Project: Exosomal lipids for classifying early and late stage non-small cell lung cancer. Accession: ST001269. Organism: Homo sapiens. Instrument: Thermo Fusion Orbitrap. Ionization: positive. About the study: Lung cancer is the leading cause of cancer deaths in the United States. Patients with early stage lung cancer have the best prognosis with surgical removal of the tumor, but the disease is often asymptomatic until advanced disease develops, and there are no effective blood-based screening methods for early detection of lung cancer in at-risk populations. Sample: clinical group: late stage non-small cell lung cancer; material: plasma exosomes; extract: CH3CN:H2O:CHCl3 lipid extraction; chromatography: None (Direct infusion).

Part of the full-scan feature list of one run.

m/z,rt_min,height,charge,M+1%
376.319,4.10,2.5e5,-,-
332.292,4.10,2.5e5,-,-
205.159,4.10,2.5e5,-,-
203.143,4.10,2.5e5,-,-
472.275,4.10,2.3e5,-,-
560.328,4.10,2.3e5,-,-
267.195,4.10,2.2e5,-,-
516.302,4.10,2.2e5,-,-
313.201,4.10,2.2e5,-,-
621.629,4.10,2.2e5,-,-
319.300,4.10,2.2e5,-,-
272.258,4.10,2.0e5,-,-
473.399,4.10,2.0e5,-,-
285.170,4.10,2.0e5,-,-
207.174,4.10,2.0e5,-,-
604.354,4.10,2.0e5,-,-
295.190,4.10,1.9e5,-,-
723.661,4.10,1.9e5,-,-
191.107,4.10,1.9e5,-,-
265.180,4.10,1.9e5,-,-
236.177,4.10,1.9e5,-,-
253.143,4.10,1.9e5,-,-
220.182,4.10,1.9e5,-,-
962.926,4.10,1.8e5,-,-
297.170,4.10,1.8e5,-,-
303.193,4.10,1.8e5,-,-
280.263,4.10,1.7e5,-,-
281.175,4.10,1.7e5,-,-
304.261,4.10,1.7e5,-,-
521.336,4.10,1.7e5,-,-
311.222,4.10,1.7e5,-,-
327.217,4.10,1.7e5,-,-
257.138,4.10,1.6e5,-,-
233.154,4.10,1.5e5,-,-
396.384,4.10,1.5e5,-,-
404.329,4.10,1.5e5,-,-
227.128,4.10,1.5e5,-,-
295.227,4.10,1.5e5,-,-
281.211,4.10,1.4e5,-,-
263.164,4.10,1.4e5,-,-
275.162,4.10,1.4e5,-,-
223.169,4.10,1.4e5,-,-
428.249,4.10,1.4e5,-,-
291.195,4.10,1.4e5,-,-
612.496,4.10,1.4e5,-,-
325.201,4.10,1.4e5,-,-
309.206,4.10,1.3e5,-,-
297.206,4.10,1.3e5,-,-
358.308,4.10,1.3e5,-,-
163.112,4.10,1.3e5,-,-
382.332,4.10,1.3e5,-,-
225.148,4.10,1.3e5,-,-
386.326,4.10,1.2e5,-,-
425.447,4.10,1.2e5,-,-
227.164,4.10,1.2e5,-,-
341.232,4.10,1.1e5,-,-
397.230,4.10,1.1e5,-,-
247.169,4.10,1.0e5,-,-
286.201,4.10,1.0e5,-,-
211.133,4.10,9.5e4,-,-
652.411,4.10,9.1e4,-,-
369.384,4.19,1.2e6,1,22
647.645,4.19,3.3e5,-,-
269.138,4.19,3.2e5,-,-
619.614,4.19,2.6e5,-,-
673.661,4.19,2.0e5,-,-
237.185,4.19,1.9e5,-,-
340.285,4.19,1.7e5,-,-
328.248,4.19,1.6e5,-,-
334.310,4.19,1.6e5,-,-
190.065,4.47,1.1e3,-,-
345.365,4.47,4.8e2,-,-
271.263,4.47,4.6e2,-,-
215.073,4.57,1.8e3,1,19
202.071,4.57,3.0e2,-,-
202.074,4.67,8.7e2,-,-
776.872,4.67,5.8e2,-,-
202.069,4.67,3.0e2,-,-
203.085,4.76,6.9e4,-,-
205.097,4.76,1.6e3,-,-
214.065,4.76,1.0e3,-,-
201.971,4.76,4.4e2,-,-
201.968,4.76,3.8e2,-,-
205.092,4.86,1.0e3,-,-
202.078,4.96,6.0e5,1,18
1585.766,4.96,7.2e2,-,-
203.079,4.96,5.0e2,-,-
201.641,4.96,4.1e2,-,-
201.082,4.96,2.7e2,-,-
202.078,5.06,5.9e5,1,19
205.101,5.06,1.1e3,-,-
219.080,5.06,6.0e2,-,-
190.073,5.06,6.0e2,-,-
201.070,5.16,2.1e3,-,-
203.085,5.25,6.7e4,-,-
1214.073,5.25,1.5e3,-,-
202.083,5.25,6.3e2,-,-
202.081,5.35,1.6e3,-,-
1214.509,5.35,4.2e2,-,-
202.068,5.35,2.8e2,-,-
590.426,5.74,1.9e6,1,29
546.400,5.74,1.8e6,-,-
502.374,5.74,1.5e6,-,-
722.505,5.74,1.4e6,1,40
458.348,5.74,1.1e6,-,-
419.316,5.74,5.2e5,-,-
784.585,5.83,1.9e6,-,-
549.406,5.83,1.7e6,-,-
634.453,5.83,1.6e6,1,46
678.479,5.83,1.6e6,1,41
344.228,5.83,1.0e6,-,-
766.531,5.83,8.6e5,-,-
878.815,5.83,6.8e5,-,-
810.557,5.83,4.9e5,-,-
1257.094,5.83,4.7e5,-,-
648.462,5.83,4.7e5,-,-
672.526,5.83,4.7e5,-,-
788.613,5.83,4.3e5,-,-
1115.773,5.83,4.3e5,-,-
764.749,5.83,4.2e5,-,-
1376.342,5.83,4.1e5,-,-
780.553,5.83,4.0e5,-,-
668.621,5.83,4.0e5,-,-
601.472,5.83,3.9e5,-,-
400.329,5.83,3.6e5,-,-
708.456,5.83,3.5e5,-,-
732.554,5.83,3.4e5,-,-
634.504,5.83,3.2e5,-,-
876.801,5.91,1.9e6,-,-
444.405,5.91,5.1e5,-,-
483.409,5.91,4.1e5,-,-
535.545,5.91,4.1e5,-,-
562.845,5.91,3.9e5,-,-
305.157,5.91,3.9e5,-,-
829.799,5.91,3.8e5,-,-
386.363,5.91,3.7e5,-,-
503.344,6.00,3.4e5,-,-
1214.047,6.09,8.2e5,-,-
668.625,6.09,4.6e5,-,-
289.144,6.09,4.2e5,-,-
377.326,6.09,4.1e5,-,-
377.197,6.09,3.6e5,-,-
702.645,6.09,3.3e5,-,-
548.504,6.18,5.8e5,-,-
704.692,6.18,3.5e5,-,-
381.340,6.18,3.4e5,-,-
847.758,6.18,3.4e5,-,-
447.347,6.18,3.2e5,-,-
876.801,6.27,1.8e6,-,-
607.392,6.27,3.9e5,-,-
529.399,6.27,3.7e5,-,-
367.357,6.27,3.5e5,-,-
704.604,6.27,3.4e5,-,-
479.265,6.27,3.3e5,-,-
319.284,6.36,3.5e5,-,-
823.758,6.54,3.8e5,-,-
371.358,6.54,3.8e5,-,-
483.635,6.54,3.7e5,-,-
442.426,6.54,3.7e5,-,-
776.573,6.54,3.3e5,-,-
614.484,6.72,3.3e5,-,-
344.228,6.81,9.2e5,-,-
1347.308,6.81,4.0e5,-,-
876.801,6.90,1.7e6,-,-
878.816,6.90,5.5e5,-,-
788.611,6.90,4.3e5,-,-
425.399,6.90,4.0e5,-,-
383.352,6.90,3.9e5,-,-
644.625,6.90,3.9e5,-,-
1319.276,6.90,3.8e5,-,-
812.616,6.99,5.2e5,-,-
497.424,6.99,5.2e5,-,-
695.674,6.99,4.7e5,-,-
425.339,6.99,3.8e5,-,-
462.147,7.08,4.9e5,-,-
1333.292,7.08,4.2e5,1,99
764.713,7.08,3.7e5,-,-
785.706,7.08,3.6e5,-,-
820.775,7.08,3.5e5,-,-
876.801,7.17,2.0e6,-,-
668.623,7.17,4.6e5,-,-
699.669,7.17,4.4e5,-,-
1361.324,7.17,4.1e5,-,-
780.552,7.17,4.1e5,-,-
778.765,7.17,3.9e5,-,-
1320.279,7.17,3.7e5,-,-
560.328,7.17,3.6e5,-,-
734.569,7.17,3.4e5,-,-
1292.248,7.17,3.2e5,-,-
367.357,7.26,3.9e5,-,-
305.157,7.26,3.4e5,-,-
601.472,7.35,4.1e5,-,-
723.706,7.35,3.3e5,-,-
764.749,7.35,3.3e5,-,-
372.241,7.35,3.2e5,-,-
344.228,7.44,1.2e6,-,-
788.616,7.44,5.1e5,-,-
449.371,7.44,3.2e5,-,-
173.449,7.53,1.1e6,-,-
784.576,7.53,4.5e5,-,-
458.315,7.53,4.1e5,-,-
563.365,7.53,4.1e5,-,-
812.734,7.53,3.9e5,-,-
847.758,7.53,3.8e5,-,-
298.205,7.53,3.5e5,-,-
373.333,7.53,3.5e5,-,-
834.601,7.62,4.2e5,-,-
607.392,7.62,3.8e5,-,-
892.906,7.71,5.8e5,-,-
668.623,7.71,4.6e5,-,-
688.630,7.71,4.3e5,-,-
818.723,7.71,3.9e5,-,-
879.820,7.71,3.8e5,-,-
681.428,7.71,3.5e5,-,-
806.760,7.71,3.4e5,-,-
611.580,7.71,3.3e5,-,-
672.526,7.80,4.3e5,-,-
529.399,7.80,4.1e5,-,-
743.689,7.80,3.9e5,-,-
328.215,7.89,4.1e5,-,-
447.347,7.89,3.5e5,-,-
792.708,7.98,4.4e5,-,-
480.441,7.98,3.8e5,-,-
273.225,8.07,3.2e5,-,-
377.326,8.16,4.2e5,-,-
757.674,8.16,4.0e5,-,-
344.228,8.24,1.0e6,-,-
706.671,8.24,3.6e5,-,-
820.775,8.33,4.4e5,-,-
720.686,8.33,3.7e5,-,-
203.086,8.42,4.6e5,-,-
1348.311,8.42,4.2e5,-,-
870.755,8.60,4.5e5,-,-
1361.323,8.60,4.0e5,-,-
622.613,8.60,3.3e5,-,-
759.663,8.69,3.1e5,-,-
784.585,8.78,1.9e6,-,-
904.833,8.78,4.8e5,-,-
601.472,8.78,4.0e5,-,-
503.344,8.78,3.4e5,-,-
493.281,8.78,3.3e5,-,-
344.228,8.96,1.2e6,-,-
788.615,8.96,4.4e5,-,-
834.601,8.96,4.1e5,-,-
764.713,8.96,4.0e5,-,-
453.398,8.96,3.5e5,-,-
728.719,9.05,3.6e5,-,-
386.363,9.05,3.3e5,-,-
785.504,9.05,3.2e5,-,-
1244.082,9.14,3.9e5,-,-
693.659,9.23,3.4e5,-,-
876.801,9.32,2.1e6,-,-
648.380,9.32,3.2e5,-,-
780.553,9.41,5.1e5,-,-
664.660,9.41,4.2e5,-,-
678.479,9.41,3.9e5,-,-
591.397,9.41,3.6e5,-,-
788.615,9.59,4.7e5,-,-
810.754,9.59,4.0e5,-,-
727.700,9.59,3.4e5,-,-
820.775,9.77,4.4e5,-,-
1271.109,9.77,4.2e5,-,-
688.630,9.77,4.1e5,-,-
414.431,9.77,3.8e5,-,-
788.615,9.86,4.2e5,-,-
458.315,9.86,3.7e5,-,-
344.228,9.95,1.1e6,-,-
876.801,10.04,1.9e6,-,-
